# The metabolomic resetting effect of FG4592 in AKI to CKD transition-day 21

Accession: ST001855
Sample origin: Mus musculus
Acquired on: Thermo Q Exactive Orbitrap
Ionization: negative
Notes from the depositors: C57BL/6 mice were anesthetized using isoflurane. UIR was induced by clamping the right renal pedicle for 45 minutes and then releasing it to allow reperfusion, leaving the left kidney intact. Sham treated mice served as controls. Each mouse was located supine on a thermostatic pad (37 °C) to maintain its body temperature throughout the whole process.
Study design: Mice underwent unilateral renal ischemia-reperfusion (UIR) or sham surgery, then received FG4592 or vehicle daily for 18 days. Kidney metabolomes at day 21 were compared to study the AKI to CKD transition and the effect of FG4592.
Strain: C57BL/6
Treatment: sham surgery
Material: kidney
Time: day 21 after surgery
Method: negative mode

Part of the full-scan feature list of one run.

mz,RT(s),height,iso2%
342.118,551,3.0e4,-
197.118,552,2.8e4,-
241.108,552,2.6e4,-
294.139,552,7.6e4,-
369.229,553,3.1e5,-
355.141,553,3.8e4,-
197.081,553,3.0e4,-
235.097,553,2.8e4,-
316.213,554,4.2e4,-
269.140,554,4.8e4,-
315.175,554,4.8e4,-
415.234,554,3.6e4,-
270.171,554,3.5e4,-
347.244,554,3.3e4,-
194.118,555,6.8e4,-
337.039,555,6.4e4,-
256.156,556,3.0e4,-
349.003,556,3.1e5,-
185.117,557,5.8e4,-
125.899,557,3.3e4,-
152.045,557,2.9e4,-
371.135,557,2.8e4,-
217.098,557,4.4e4,-
387.203,557,2.8e4,-
341.115,558,1.5e5,-
306.135,558,4.4e4,-
404.105,558,3.3e4,-
313.099,558,2.8e4,-
360.149,558,2.7e4,-
297.135,558,2.7e4,-
163.003,558,2.6e4,-
137.023,559,3.0e5,-
343.140,559,6.8e4,-
94.028,559,2.6e4,-
181.086,560,3.2e4,-
371.244,560,3.7e4,-
321.044,561,8.8e4,-
221.118,562,4.6e4,-
159.055,562,9.4e4,-
222.113,563,3.1e5,-
301.202,563,3.2e4,-
215.936,563,2.7e4,-
178.123,564,1.1e5,-
153.066,564,2.6e4,-
124.039,564,3.9e5,-
315.040,564,3.8e4,-
246.117,565,3.9e4,-
134.023,565,3.3e4,-
87.007,565,4.8e5,-
151.025,565,3.0e5,-
118.050,565,2.9e5,-
131.034,565,2.9e5,-
132.011,565,4.4e4,-
239.129,566,7.2e4,-
195.138,566,3.0e4,-
136.998,567,2.3e5,-
252.034,567,5.0e4,-
467.182,567,5.0e4,-
130.038,567,2.6e4,-
313.120,567,1.1e5,-
268.065,567,9.2e4,-
226.144,567,7.9e4,-
569.334,567,4.1e4,-
583.361,567,3.5e4,-
440.163,568,5.6e4,-
218.986,568,3.3e4,-
125.899,568,2.9e4,-
152.071,568,2.9e4,-
264.093,568,2.6e4,-
135.970,568,2.6e5,-
198.077,569,2.7e4,-
118.028,569,4.7e4,-
314.124,569,3.3e4,-
223.134,569,2.9e4,-
297.135,570,3.4e4,-
307.152,570,4.5e4,-
385.272,570,3.2e4,-
138.889,570,3.0e4,-
242.176,570,4.6e5,-
237.113,570,1.3e5,-
224.129,570,5.2e4,-
344.081,570,3.5e4,-
196.061,570,2.7e4,-
472.854,571,2.6e4,-
470.857,571,3.8e4,-
207.138,572,3.5e4,-
226.994,574,4.5e4,-
87.007,574,4.4e5,-
238.108,574,5.0e4,-
183.076,574,3.0e4,-
217.029,574,2.7e4,-
380.158,575,1.0e5,-
155.864,575,4.1e4,-
161.913,575,3.0e4,-
177.902,575,1.6e5,-
125.899,575,3.0e4,-
126.928,575,2.7e4,-
514.285,575,6.8e4,-
137.023,576,3.2e5,-
169.833,576,4.5e4,-
157.918,576,2.9e4,-
178.902,576,2.8e4,-
236.096,576,1.9e5,-
283.156,576,2.6e4,-
136.998,577,2.6e5,-
167.836,577,4.0e4,-
211.046,577,2.6e4,-
230.986,578,1.1e5,-
243.124,578,3.1e4,-
294.983,579,5.9e4,-
415.235,579,2.9e4,-
125.899,580,2.8e4,-
370.232,580,2.6e4,-
308.097,580,1.1e5,-
241.119,580,2.6e4,-
242.140,581,5.4e4,-
87.007,582,4.4e5,-
135.970,582,3.0e5,-
115.919,582,2.4e5,-
153.867,582,7.1e4,-
387.979,582,2.8e4,-
154.061,582,2.6e4,-
169.061,583,3.2e4,-
196.909,583,3.0e4,-
583.361,583,5.8e4,-
125.899,583,3.6e4,-
275.097,583,2.3e5,-
209.154,583,1.0e5,-
132.055,584,3.0e4,-
327.967,584,2.8e4,-
179.045,584,2.6e4,-
268.156,584,3.1e4,-
319.177,585,6.8e4,-
377.086,585,2.9e4,-
291.164,585,2.6e4,-
253.145,585,3.2e5,-
223.097,585,3.9e4,-
137.023,586,3.6e5,-
121.028,586,3.4e5,-
238.145,586,2.3e5,-
182.988,586,2.9e4,-
142.050,587,3.9e5,-
131.034,587,2.8e5,-
226.145,587,2.5e5,-
125.899,587,3.8e4,-
343.995,587,2.9e4,-
512.269,587,2.7e4,-
162.981,588,2.9e4,-
274.112,589,8.7e4,-
291.147,589,3.9e4,-
214.144,589,2.6e4,-
149.034,589,1.1e5,-
266.951,589,3.4e4,-
136.998,590,2.8e5,-
428.018,590,7.0e4,-
362.147,590,5.2e4,-
122.023,590,5.2e5,-
309.993,590,3.1e4,-
371.006,590,2.8e4,-
329.191,591,1.9e5,-
402.996,591,4.4e4,-
124.039,591,3.6e5,-
187.133,591,1.0e5,-
400.999,591,9.1e4,-
209.118,591,7.9e4,-
112.039,591,4.7e4,-
347.012,591,4.2e4,-
99.044,591,2.7e4,-
314.198,592,6.8e4,-
177.091,592,5.1e4,-
148.039,592,2.8e4,-
194.066,592,2.7e4,-
208.054,592,2.7e4,-
363.179,592,6.9e4,-
232.924,592,3.6e4,-
125.898,593,4.0e4,-
345.229,593,2.9e4,-
189.076,593,2.7e4,-
247.134,593,2.7e4,-
87.007,594,4.7e5,-
117.054,594,7.2e4,-
165.127,594,3.5e4,-
269.176,594,3.5e4,-
223.028,594,8.9e4,-
241.039,594,5.3e4,-
266.140,594,4.9e4,-
241.144,594,3.3e4,-
298.112,594,3.3e4,-
349.205,594,3.0e4,-
383.212,595,2.7e5,-
164.926,595,2.9e4,-
367.213,595,2.8e4,-
529.340,595,3.7e4,-
257.176,595,3.8e4,-
272.057,595,3.1e4,-
177.055,595,2.9e4,-
325.203,596,3.5e4,-
284.097,596,5.5e5,6
371.126,596,3.0e4,-
248.111,597,5.5e4,-
